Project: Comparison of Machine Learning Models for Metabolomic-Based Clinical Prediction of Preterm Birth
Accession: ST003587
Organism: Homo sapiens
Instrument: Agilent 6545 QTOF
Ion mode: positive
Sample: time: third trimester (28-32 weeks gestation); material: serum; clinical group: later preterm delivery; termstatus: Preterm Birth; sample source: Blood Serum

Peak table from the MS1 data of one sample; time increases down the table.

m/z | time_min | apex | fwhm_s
100.075 | 4.08 | 2.2e3 | 8
211.057 | 4.09 | 9.6e2 | 4
449.243 | 4.09 | 8.0e2 | 11
542.300 | 4.10 | 2.2e3 | 18
275.079 | 4.10 | 8.3e2 | 6
335.658 | 4.10 | 6.3e2 | 5
211.094 | 4.10 | 4.3e3 | 9
209.078 | 4.10 | 3.7e3 | 4
128.107 | 4.10 | 3.1e3 | 3
640.359 | 4.10 | 2.5e3 | 12
414.198 | 4.10 | 1.1e3 | 4
297.128 | 4.10 | 8.0e2 | 9
115.040 | 4.11 | 6.2e2 | 6
254.174 | 4.11 | 6.2e2 | 3
594.324 | 4.11 | 3.0e3 | 13
317.206 | 4.12 | 4.2e3 | 3
441.245 | 4.12 | 2.0e3 | 6
255.083 | 4.12 | 1.3e3 | 4
211.143 | 4.12 | 1.2e3 | 5
316.685 | 4.12 | 6.5e2 | 5
289.151 | 4.12 | 1.4e3 | 20
264.124 | 4.12 | 8.2e2 | 4
177.050 | 4.12 | 8.1e2 | 4
632.363 | 4.12 | 7.9e2 | 5
398.203 | 4.13 | 8.5e2 | 11
227.125 | 4.13 | 1.1e3 | 5
163.099 | 4.13 | 1.1e3 | 4
243.083 | 4.13 | 9.7e2 | 4
307.161 | 4.13 | 9.1e2 | 3
472.241 | 4.13 | 8.6e2 | 3
442.241 | 4.13 | 7.3e2 | 6
153.090 | 4.13 | 6.7e2 | 7
325.189 | 4.14 | 1.4e3 | 3
203.138 | 4.14 | 8.2e2 | 3
202.083 | 4.15 | 2.6e3 | 3
251.124 | 4.15 | 1.6e3 | 3
186.068 | 4.15 | 1.5e3 | 3
95.049 | 4.15 | 1.1e3 | 3
163.073 | 4.15 | 4.0e3 | 3
141.091 | 4.15 | 1.1e3 | 4
201.109 | 4.16 | 1.1e3 | 3
263.138 | 4.16 | 1.0e3 | 4
189.050 | 4.17 | 1.3e3 | 4
221.128 | 4.17 | 1.0e3 | 4
205.084 | 4.17 | 9.1e2 | 4
185.078 | 4.17 | 2.5e3 | 3
753.449 | 4.17 | 1.3e3 | 2
202.596 | 4.17 | 9.5e2 | 4
172.549 | 4.17 | 7.0e2 | 3
322.211 | 4.17 | 6.1e2 | 8
152.036 | 4.18 | 1.4e3 | 3
305.147 | 4.18 | 7.1e2 | 3
309.081 | 4.18 | 6.6e2 | 3
253.153 | 4.18 | 6.0e2 | 4
539.269 | 4.18 | 2.4e3 | 3
213.073 | 4.18 | 1.3e3 | 4
114.128 | 4.18 | 1.1e3 | 3
231.062 | 4.18 | 9.5e2 | 3
275.138 | 4.18 | 7.0e2 | 3
149.023 | 4.18 | 6.9e2 | 4
626.350 | 4.19 | 3.8e3 | 19
263.051 | 4.19 | 2.5e3 | 3
160.133 | 4.19 | 2.4e3 | 3
333.149 | 4.19 | 1.8e3 | 4
202.047 | 4.19 | 1.6e3 | 4
509.271 | 4.19 | 1.2e3 | 18
207.099 | 4.19 | 1.1e3 | 6
778.445 | 4.19 | 7.6e2 | 16
155.012 | 4.19 | 7.0e2 | 4
223.059 | 4.19 | 6.5e2 | 4
218.012 | 4.19 | 6.0e2 | 3
180.065 | 4.20 | 3.6e3 | 3
364.221 | 4.20 | 1.5e3 | 13
218.063 | 4.20 | 6.8e2 | 3
811.455 | 4.20 | 3.0e3 | 14
224.028 | 4.20 | 1.1e3 | 4
350.206 | 4.20 | 9.0e2 | 3
345.178 | 4.21 | 1.2e3 | 3
197.115 | 4.21 | 1.1e3 | 8
291.166 | 4.21 | 1.5e3 | 6
193.143 | 4.22 | 2.0e3 | 6
812.458 | 4.22 | 1.1e3 | 15
610.319 | 4.22 | 7.1e2 | 11
407.187 | 4.22 | 1.4e3 | 3
269.135 | 4.23 | 2.3e3 | 3
278.098 | 4.23 | 8.9e2 | 5
123.080 | 4.23 | 8.6e2 | 5
659.360 | 4.23 | 6.3e2 | 9
415.511 | 4.23 | 8.7e2 | 3
217.099 | 4.23 | 7.8e2 | 3
614.779 | 4.23 | 7.2e2 | 4
510.757 | 4.24 | 4.4e3 | 3
362.240 | 4.24 | 1.5e3 | 3
513.302 | 4.24 | 9.8e2 | 3
353.489 | 4.24 | 8.6e2 | 3
116.106 | 4.24 | 8.1e2 | 4
252.121 | 4.24 | 7.8e2 | 3
287.145 | 4.25 | 9.7e2 | 3
364.724 | 4.25 | 6.5e2 | 13
504.777 | 4.25 | 8.3e2 | 11
714.401 | 4.25 | 6.8e2 | 14
675.815 | 4.26 | 1.6e3 | 3
632.300 | 4.26 | 8.1e2 | 4
253.140 | 4.26 | 6.9e2 | 4
635.350 | 4.27 | 2.0e3 | 8
207.062 | 4.27 | 8.4e2 | 8
175.072 | 4.27 | 1.3e3 | 4
653.368 | 4.28 | 2.6e3 | 17
209.078 | 4.28 | 2.2e3 | 12
727.435 | 4.28 | 9.9e2 | 12
287.140 | 4.28 | 8.9e2 | 4
372.219 | 4.28 | 7.4e2 | 8
950.517 | 4.28 | 7.0e2 | 21
233.125 | 4.28 | 6.3e2 | 3
751.427 | 4.28 | 2.6e3 | 13
670.376 | 4.28 | 2.4e3 | 15
177.052 | 4.28 | 1.5e3 | 4
555.312 | 4.28 | 8.9e2 | 20
361.152 | 4.28 | 8.2e2 | 5
179.154 | 4.28 | 7.0e2 | 3
162.128 | 4.28 | 7.0e2 | 5
571.308 | 4.28 | 6.3e2 | 12
208.094 | 4.29 | 2.0e3 | 3
227.088 | 4.29 | 1.7e3 | 4
152.070 | 4.29 | 1.1e3 | 3
169.086 | 4.29 | 1.5e3 | 5
765.420 | 4.29 | 1.4e3 | 27
668.362 | 4.29 | 9.7e2 | 16
705.392 | 4.30 | 2.2e3 | 12
273.130 | 4.30 | 1.6e3 | 4
876.488 | 4.30 | 1.4e3 | 15
723.402 | 4.30 | 1.1e3 | 13
552.313 | 4.31 | 2.0e3 | 5
738.421 | 4.31 | 1.3e3 | 18
671.380 | 4.31 | 9.5e2 | 37
194.115 | 4.31 | 9.1e2 | 6
363.197 | 4.31 | 3.9e3 | 3
234.109 | 4.31 | 3.4e3 | 3
254.174 | 4.31 | 1.1e3 | 4
574.357 | 4.31 | 1.0e3 | 4
450.743 | 4.31 | 7.9e2 | 10
825.469 | 4.31 | 7.7e2 | 12
862.495 | 4.32 | 2.6e3 | 12
267.120 | 4.32 | 1.5e3 | 10
560.311 | 4.32 | 1.0e3 | 11
779.433 | 4.32 | 8.1e2 | 20
922.524 | 4.32 | 3.6e3 | 2
737.419 | 4.32 | 3.6e3 | 17
781.444 | 4.32 | 2.7e3 | 11
456.248 | 4.32 | 1.8e3 | 5
432.278 | 4.32 | 1.7e3 | 3
215.022 | 4.32 | 1.2e3 | 5
441.737 | 4.32 | 1.2e3 | 9
210.043 | 4.32 | 1.1e3 | 5
313.151 | 4.32 | 7.5e2 | 4
889.513 | 4.32 | 7.2e2 | 9
877.486 | 4.32 | 6.5e2 | 14
271.114 | 4.33 | 8.6e2 | 5
987.562 | 4.33 | 8.1e2 | 31
254.136 | 4.33 | 6.6e2 | 4
386.204 | 4.33 | 1.3e3 | 4
834.472 | 4.33 | 7.1e2 | 18
501.870 | 4.33 | 6.3e2 | 3
733.329 | 4.34 | 2.2e3 | 3
196.049 | 4.34 | 9.2e2 | 4
174.068 | 4.34 | 2.9e3 | 3
214.105 | 4.34 | 1.8e3 | 3
176.065 | 4.34 | 1.0e3 | 3
211.132 | 4.34 | 6.8e2 | 5
197.078 | 4.35 | 4.2e3 | 4
400.219 | 4.35 | 1.8e3 | 15
746.418 | 4.35 | 1.2e3 | 10
430.747 | 4.35 | 8.8e2 | 11
498.275 | 4.35 | 8.8e2 | 22
273.095 | 4.36 | 1.4e3 | 3
136.075 | 4.36 | 9.4e2 | 6
179.067 | 4.36 | 7.1e2 | 6
154.086 | 4.36 | 4.5e3 | 4
419.756 | 4.36 | 1.4e3 | 12
816.460 | 4.36 | 1.3e3 | 14
247.141 | 4.36 | 7.2e2 | 3
114.091 | 4.37 | 1.4e3 | 4
620.340 | 4.37 | 1.3e3 | 14
189.050 | 4.37 | 8.8e2 | 4
243.120 | 4.37 | 8.1e2 | 6
196.094 | 4.37 | 4.1e3 | 4
506.277 | 4.37 | 1.3e3 | 14
120.055 | 4.37 | 9.1e2 | 3
242.111 | 4.37 | 6.6e2 | 3
303.140 | 4.38 | 2.9e3 | 7
166.123 | 4.38 | 1.2e3 | 3
583.309 | 4.38 | 9.8e2 | 7
333.151 | 4.38 | 8.8e2 | 4
213.109 | 4.38 | 3.9e3 | 4
497.272 | 4.39 | 2.9e3 | 21
721.388 | 4.39 | 6.6e2 | 7
451.213 | 4.39 | 9.1e2 | 3
615.847 | 4.39 | 7.4e2 | 27
528.288 | 4.39 | 7.3e2 | 16
505.273 | 4.39 | 6.8e2 | 23
525.268 | 4.39 | 6.6e2 | 8
239.088 | 4.40 | 1.9e3 | 18
235.070 | 4.40 | 1.4e3 | 3
161.057 | 4.40 | 1.2e3 | 4
377.177 | 4.40 | 1.1e3 | 4
456.259 | 4.40 | 8.7e2 | 3
284.146 | 4.41 | 2.2e3 | 3
478.308 | 4.42 | 1.2e3 | 10
380.253 | 4.42 | 8.4e2 | 4
172.133 | 4.42 | 6.6e2 | 4
512.287 | 4.42 | 6.2e2 | 21
267.170 | 4.42 | 6.1e2 | 3
223.093 | 4.43 | 3.1e3 | 7
394.167 | 4.43 | 2.2e3 | 3
303.166 | 4.43 | 1.2e3 | 13
225.073 | 4.43 | 1.2e3 | 7
771.362 | 4.43 | 8.3e2 | 4
252.066 | 4.43 | 6.2e2 | 3
263.114 | 4.44 | 2.5e3 | 3
255.120 | 4.44 | 1.3e3 | 9
663.382 | 4.44 | 1.2e3 | 10
427.753 | 4.44 | 7.8e2 | 11
666.380 | 4.44 | 7.5e2 | 22
475.290 | 4.44 | 1.7e3 | 12
497.773 | 4.44 | 1.4e3 | 12
486.280 | 4.45 | 1.4e3 | 13
258.130 | 4.45 | 1.2e3 | 10
248.125 | 4.45 | 8.7e2 | 3
747.419 | 4.45 | 8.1e2 | 6
506.778 | 4.45 | 7.6e2 | 14
989.565 | 4.45 | 3.4e3 | 13
191.067 | 4.45 | 3.1e3 | 3
456.261 | 4.45 | 1.5e3 | 4
171.100 | 4.45 | 1.1e3 | 5
253.153 | 4.45 | 8.7e2 | 3
212.117 | 4.46 | 1.2e3 | 3
285.130 | 4.46 | 8.5e2 | 4
483.286 | 4.46 | 8.3e2 | 10
649.368 | 4.46 | 6.6e2 | 11
313.152 | 4.46 | 6.2e2 | 3
476.302 | 4.47 | 1.5e3 | 3
219.062 | 4.47 | 1.2e3 | 4
475.791 | 4.47 | 9.3e2 | 12
486.782 | 4.47 | 7.5e2 | 13
568.319 | 4.47 | 6.0e2 | 14
875.504 | 4.47 | 2.0e3 | 17
257.099 | 4.47 | 1.9e3 | 3
177.050 | 4.47 | 8.0e2 | 3
433.278 | 4.47 | 6.1e2 | 5
892.512 | 4.48 | 1.6e3 | 18
494.274 | 4.48 | 8.8e2 | 10
848.487 | 4.48 | 2.0e3 | 27
254.174 | 4.48 | 1.5e3 | 3
209.115 | 4.48 | 1.3e3 | 5
185.128 | 4.48 | 1.2e3 | 3
565.189 | 4.48 | 9.0e2 | 3
874.502 | 4.49 | 4.0e3 | 16
241.104 | 4.49 | 2.0e3 | 6
407.223 | 4.49 | 1.9e3 | 4
562.312 | 4.49 | 1.0e3 | 15
126.090 | 4.49 | 6.2e2 | 4
553.308 | 4.49 | 1.7e3 | 14
223.153 | 4.49 | 1.6e3 | 3
344.193 | 4.50 | 1.1e3 | 4
301.151 | 4.50 | 1.1e3 | 4
927.528 | 4.50 | 8.4e2 | 13
153.090 | 4.50 | 6.9e2 | 8
103.054 | 4.50 | 7.8e2 | 4
175.074 | 4.51 | 1.8e3 | 3
561.811 | 4.51 | 1.5e3 | 13
511.287 | 4.51 | 1.5e3 | 18
608.340 | 4.52 | 2.7e3 | 20
552.806 | 4.52 | 2.2e3 | 13
194.115 | 4.52 | 1.2e3 | 4
531.325 | 4.52 | 9.2e2 | 13
568.788 | 4.52 | 6.4e2 | 4
542.314 | 4.52 | 8.3e2 | 14
191.997 | 4.52 | 6.1e2 | 3
197.115 | 4.53 | 1.0e3 | 4
172.097 | 4.53 | 8.1e2 | 4
583.823 | 4.53 | 7.7e2 | 14
694.380 | 4.53 | 7.2e2 | 12
566.329 | 4.53 | 4.5e3 | 12
530.824 | 4.53 | 1.6e3 | 10
731.407 | 4.53 | 9.1e2 | 14
560.807 | 4.53 | 7.7e2 | 22
504.278 | 4.53 | 7.4e2 | 17
857.486 | 4.54 | 8.7e2 | 10
553.809 | 4.54 | 7.2e2 | 14
596.290 | 4.54 | 6.3e2 | 4
549.807 | 4.54 | 6.3e2 | 11
617.846 | 4.55 | 1.0e3 | 13
476.267 | 4.55 | 9.1e2 | 14
289.157 | 4.55 | 7.9e2 | 4
568.817 | 4.55 | 7.9e2 | 14
985.570 | 4.55 | 2.5e3 | 16
959.555 | 4.55 | 1.5e3 | 22
609.343 | 4.55 | 1.0e3 | 21
295.192 | 4.55 | 6.8e2 | 5
123.044 | 4.55 | 6.7e2 | 4
777.447 | 4.56 | 7.4e2 | 27
229.106 | 4.57 | 3.3e3 | 4
269.099 | 4.57 | 2.8e3 | 3
170.117 | 4.57 | 2.0e3 | 4
313.664 | 4.57 | 1.1e3 | 5
142.122 | 4.57 | 1.1e3 | 3
188.128 | 4.57 | 8.6e2 | 3
386.204 | 4.57 | 3.4e3 | 4
248.125 | 4.57 | 1.7e3 | 3
294.691 | 4.57 | 1.5e3 | 4
224.127 | 4.57 | 9.7e2 | 3
163.549 | 4.57 | 9.1e2 | 3
253.142 | 4.57 | 6.1e2 | 6
218.175 | 4.58 | 1.3e3 | 3
213.073 | 4.58 | 8.5e2 | 4
567.326 | 4.58 | 1.6e3 | 13
586.357 | 4.58 | 1.3e3 | 14
541.815 | 4.58 | 1.3e3 | 13
695.392 | 4.58 | 7.4e2 | 17
257.135 | 4.59 | 1.9e3 | 4
617.345 | 4.59 | 1.6e3 | 14
358.209 | 4.59 | 1.6e3 | 4
615.346 | 4.59 | 8.8e2 | 15
605.341 | 4.59 | 6.2e2 | 13
616.840 | 4.59 | 6.1e2 | 18
608.841 | 4.59 | 1.6e3 | 13
283.163 | 4.59 | 9.4e2 | 3
196.095 | 4.59 | 8.9e2 | 5
559.813 | 4.59 | 8.9e2 | 16
597.849 | 4.59 | 7.6e2 | 12
199.131 | 4.59 | 6.1e2 | 4
520.330 | 4.60 | 9.4e2 | 3
960.555 | 4.60 | 7.2e2 | 28
481.276 | 4.60 | 1.0e3 | 4
123.080 | 4.60 | 8.7e2 | 6
273.130 | 4.61 | 1.6e3 | 7
255.120 | 4.62 | 2.7e3 | 5
402.234 | 4.62 | 2.5e3 | 4
347.166 | 4.62 | 2.2e3 | 6
117.549 | 4.62 | 1.6e3 | 3
209.078 | 4.63 | 2.9e3 | 6
331.209 | 4.63 | 1.6e3 | 3
239.070 | 4.63 | 1.1e3 | 3
104.043 | 4.63 | 8.5e2 | 5
193.083 | 4.63 | 4.5e3 | 4
128.107 | 4.63 | 1.7e3 | 4
58.065 | 4.63 | 9.6e2 | 3
144.549 | 4.63 | 7.3e2 | 7
664.376 | 4.64 | 1.9e3 | 14
271.113 | 4.64 | 1.3e3 | 10
150.089 | 4.64 | 1.3e3 | 4
211.143 | 4.64 | 9.9e2 | 4
842.476 | 4.64 | 7.8e2 | 15
694.892 | 4.64 | 7.1e2 | 18
774.449 | 4.64 | 6.5e2 | 16
221.077 | 4.64 | 3.7e3 | 3
930.547 | 4.64 | 2.6e3 | 12
203.044 | 4.64 | 1.7e3 | 4
451.249 | 4.64 | 1.1e3 | 4
641.891 | 4.64 | 8.5e2 | 12
192.101 | 4.65 | 1.1e3 | 3
527.315 | 4.65 | 6.5e2 | 23
805.452 | 4.65 | 6.2e2 | 17
469.277 | 4.65 | 1.5e3 | 6
616.342 | 4.65 | 8.2e2 | 24
243.113 | 4.66 | 2.3e3 | 4
652.882 | 4.66 | 8.3e2 | 12
400.219 | 4.67 | 7.3e2 | 4
205.044 | 4.67 | 7.2e2 | 3
372.257 | 4.67 | 6.5e2 | 4
183.062 | 4.68 | 1.9e3 | 3
679.389 | 4.68 | 6.2e2 | 18
673.380 | 4.68 | 1.3e3 | 14
931.543 | 4.68 | 8.3e2 | 16
207.098 | 4.69 | 3.1e3 | 6
719.408 | 4.69 | 2.8e3 | 15
350.224 | 4.69 | 1.5e3 | 11
622.355 | 4.69 | 1.0e3 | 23
697.422 | 4.69 | 9.1e2 | 14
369.197 | 4.69 | 6.8e2 | 12
279.119 | 4.69 | 6.6e2 | 6
471.195 | 4.69 | 2.3e3 | 4
728.914 | 4.69 | 1.4e3 | 11
671.876 | 4.69 | 9.8e2 | 18
531.801 | 4.69 | 9.7e2 | 14
427.740 | 4.69 | 8.6e2 | 16
285.005 | 4.69 | 7.9e2 | 2
672.879 | 4.70 | 1.7e3 | 14
211.057 | 4.70 | 9.5e2 | 4
471.736 | 4.70 | 8.4e2 | 3
679.885 | 4.70 | 7.6e2 | 12
623.354 | 4.70 | 6.7e2 | 24
283.006 | 4.70 | 6.5e2 | 3
267.120 | 4.70 | 3.1e3 | 3
143.036 | 4.70 | 2.9e3 | 3
663.874 | 4.70 | 2.0e3 | 13
750.426 | 4.70 | 1.3e3 | 12
805.960 | 4.70 | 9.2e2 | 12
261.156 | 4.70 | 7.6e2 | 4
716.408 | 4.70 | 6.4e2 | 15
